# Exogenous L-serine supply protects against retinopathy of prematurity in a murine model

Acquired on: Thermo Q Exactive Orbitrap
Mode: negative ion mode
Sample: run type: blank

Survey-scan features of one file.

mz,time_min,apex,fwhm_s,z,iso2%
182.046,1.08,7.5e4,63,-,-
143.035,1.08,7.4e4,121,-,-
187.072,1.08,7.3e4,14,-,-
199.072,1.08,7.3e4,149,-,-
115.029,1.08,7.1e4,29,-,-
166.061,1.08,7.1e4,185,-,-
151.061,1.08,7.1e4,210,-,-
164.045,1.08,7.0e4,161,-,-
152.045,1.08,7.0e4,39,-,-
188.093,1.08,6.9e4,170,-,-
252.099,1.08,6.8e4,147,-,-
230.103,1.08,6.7e4,125,-,-
176.056,1.08,6.5e4,131,-,-
137.045,1.08,6.4e4,181,-,-
117.044,1.08,6.3e4,25,-,-
104.024,1.08,6.3e4,10,-,-
241.083,1.08,6.2e4,8,-,-
218.103,1.08,6.1e4,27,-,-
98.035,1.08,6.1e4,66,-,-
199.061,1.08,6.0e4,58,-,-
223.072,1.08,5.9e4,83,-,-
255.099,1.08,5.9e4,132,-,-
227.104,1.08,5.9e4,69,-,-
201.088,1.08,5.8e4,136,-,-
159.030,1.08,5.7e4,67,-,-
140.045,1.08,5.5e4,53,-,-
191.056,1.08,5.5e4,188,-,-
94.040,1.08,5.4e4,18,-,-
179.056,1.08,5.4e4,105,-,-
224.093,1.08,5.3e4,20,-,-
79.029,1.08,5.2e4,41,-,-
158.035,1.08,5.2e4,61,-,-
119.035,1.08,5.1e4,85,-,-
172.050,1.08,4.8e4,14,-,-
123.066,1.08,4.8e4,28,-,-
185.045,1.08,4.7e4,29,-,-
178.061,1.08,4.3e4,143,-,-
215.093,1.08,4.3e4,93,-,-
149.082,1.08,4.2e4,14,-,-
164.056,1.08,4.2e4,60,-,-
95.060,1.08,4.1e4,62,-,-
232.083,1.08,3.9e4,42,-,-
213.077,1.08,3.9e4,27,-,-
217.083,1.08,3.9e4,132,-,-
170.071,1.08,3.8e4,41,-,-
226.072,1.08,3.7e4,85,-,-
176.045,1.08,3.7e4,35,-,-
93.045,1.08,3.6e4,17,-,-
207.087,1.08,3.6e4,41,-,-
154.061,1.08,3.6e4,31,-,-
144.043,1.08,3.5e4,22,-,-
214.108,1.08,3.5e4,27,-,-
266.115,1.08,3.3e4,131,-,-
219.087,1.08,3.3e4,13,-,-
173.057,1.08,3.3e4,8,-,-
238.083,1.08,3.3e4,103,-,-
187.098,1.08,3.2e4,58,-,-
107.035,1.10,5.3e6,314,1,-
95.024,1.10,2.5e5,183,-,-
68.013,1.10,2.2e5,34,-,-
213.088,1.10,2.1e5,164,-,-
225.088,1.10,1.2e5,158,-,-
211.072,1.10,1.0e5,149,-,-
228.088,1.10,9.3e4,143,-,-
203.092,1.10,8.4e4,212,-,-
135.030,1.10,7.8e4,191,-,-
69.008,1.10,6.1e4,22,-,-
176.081,1.10,5.9e4,151,-,-
127.050,1.10,5.5e4,172,-,-
193.072,1.10,5.4e4,192,-,-
242.103,1.10,4.8e4,121,-,-
139.050,1.10,4.6e4,62,-,-
197.082,1.10,4.3e4,159,-,-
189.088,1.10,4.2e4,61,-,-
197.057,1.10,3.9e4,140,-,-
231.099,1.10,3.9e4,123,-,-
257.114,1.10,3.5e4,86,-,-
264.099,1.10,3.2e4,71,-,-
125.071,1.10,3.1e4,120,-,-
106.060,1.13,1.4e5,10,-,-
119.060,1.19,1.0e5,192,-,-
146.054,1.19,7.5e4,69,-,-
124.050,1.21,3.1e5,190,-,-
146.046,1.21,4.8e4,18,-,-
147.055,1.21,4.1e4,89,-,-
126.969,1.28,7.8e4,476,-,-
106.060,1.30,8.9e4,7,-,-
106.020,1.32,1.5e5,42,-,-
239.104,1.32,6.2e4,152,-,-
108.032,1.32,5.2e4,177,-,-
106.059,1.39,1.3e5,28,-,-
106.020,1.79,1.1e5,5,-,-
107.015,1.79,3.7e4,5,-,-
134.046,1.79,3.2e4,16,-,-
106.060,1.81,1.1e5,17,-,-
107.055,1.83,3.4e4,16,-,-
106.059,1.92,1.1e5,9,-,-
123.030,1.94,3.3e4,177,-,-
84.019,1.97,6.3e4,176,-,-
119.047,2.08,3.5e4,34,-,-
134.046,2.08,3.3e4,15,-,-
179.092,2.08,3.2e4,140,-,-
106.020,2.12,1.4e5,7,-,-
83.024,2.14,1.9e6,110,-,-
81.045,2.14,3.5e5,246,-,-
92.032,2.14,4.1e4,180,-,-
82.029,2.16,2.3e5,83,-,-
117.019,2.16,9.4e4,38,-,-
134.058,2.16,4.9e4,184,-,-
226.083,2.16,3.1e4,67,-,-
229.083,2.19,5.8e4,304,-,-
139.061,2.19,3.5e4,45,-,-
106.060,2.21,1.5e5,17,-,-
120.019,2.34,8.5e4,322,-,-
107.015,2.34,4.4e4,28,-,-
178.072,2.34,3.8e4,66,-,-
106.020,2.36,1.2e5,18,-,-
107.055,2.47,4.6e4,82,-,-
336.897,2.49,3.2e4,34,-,-
128.966,2.60,3.3e4,17,-,-
106.059,2.65,8.8e4,7,-,-
106.020,2.67,1.2e5,9,-,-
150.029,2.76,7.3e4,15,-,-
112.014,2.76,3.4e4,7,-,-
265.147,2.81,2.7e5,9,1,3
309.173,2.83,3.2e4,7,-,-
277.183,2.85,4.0e4,10,-,-
305.175,2.87,1.4e5,9,1,-
374.244,2.89,7.6e5,11,1,-
227.200,2.89,1.2e5,12,1,-
215.969,2.89,4.9e4,7,-,-
277.144,2.89,4.5e4,9,-,-
132.866,2.89,4.0e4,17,-,-
160.025,2.92,1.1e5,11,-,-
213.185,2.92,5.0e4,11,-,-
385.178,2.92,3.4e4,12,-,-
199.169,2.95,4.1e5,11,1,-
239.058,2.95,1.5e5,8,-,-
223.027,2.95,1.3e5,11,-,-
269.211,2.95,4.0e4,12,-,-
116.933,2.98,3.0e5,52,-,-
119.993,2.98,1.8e5,9,-,-
208.926,2.98,3.8e4,13,-,-
236.095,2.98,3.2e4,8,-,-
293.175,3.00,2.5e6,9,1,1
236.104,3.00,5.4e5,9,1,-
221.153,3.00,3.7e5,9,1,-
185.153,3.00,1.2e5,9,-,-
269.967,3.00,9.2e4,10,-,-
309.170,3.00,6.3e4,10,-,-
135.988,3.00,3.9e4,11,-,-
248.079,3.00,3.5e4,12,-,-
114.935,3.03,7.7e5,207,-,-
220.146,3.03,1.1e5,9,-,-
182.008,3.03,1.1e5,10,-,-
271.962,3.03,4.9e4,10,-,-
225.123,3.03,4.6e4,7,-,-
165.978,3.05,1.9e6,8,1,6
245.935,3.05,1.6e6,8,1,11
171.138,3.07,6.8e5,8,1,-
236.077,3.09,1.5e5,9,-,-
188.110,3.12,1.7e5,8,1,-
106.020,3.12,1.1e5,17,-,-
165.039,3.14,1.2e6,8,1,4
126.016,3.14,3.7e5,8,-,-
149.008,3.14,2.1e5,8,-,-
111.019,3.14,1.1e5,5,-,-
166.039,3.14,8.2e4,8,-,-
154.941,3.14,6.2e4,196,-,-
138.029,3.14,5.3e4,27,-,-
123.019,3.14,5.1e4,17,-,-
114.018,3.14,5.0e4,5,-,-
162.030,3.14,3.7e4,14,-,-
205.072,3.16,4.5e4,184,-,-
157.122,3.18,1.3e6,7,1,-
106.060,3.18,1.4e5,7,-,-
237.088,3.18,8.4e4,17,-,-
251.104,3.18,3.7e4,9,-,-
229.935,3.20,2.9e5,8,-,-
239.982,3.20,1.9e5,8,-,-
231.930,3.20,1.2e5,8,-,-
160.025,3.20,6.6e4,8,-,-
203.868,3.20,4.8e4,43,-,-
107.055,3.20,3.2e4,14,-,-
106.059,3.22,1.1e5,4,1,-
318.868,3.22,5.0e4,8,-,-
150.000,3.29,5.9e4,9,-,-
143.106,3.31,2.3e5,7,-,-
231.922,3.31,1.0e5,9,-,-
195.968,3.33,7.1e4,188,-,-
106.019,3.33,6.0e4,5,-,-
201.112,3.33,4.9e4,5,-,-
197.966,3.33,3.8e4,50,-,-
112.984,3.35,4.2e6,5,1,-
68.994,3.35,5.7e5,4,-,-
205.866,3.35,5.1e4,18,-,-
85.028,3.38,4.5e5,8,-,-
213.963,3.38,2.8e5,11,-,-
242.175,3.38,1.3e5,5,-,-
171.101,3.38,9.5e4,8,-,-
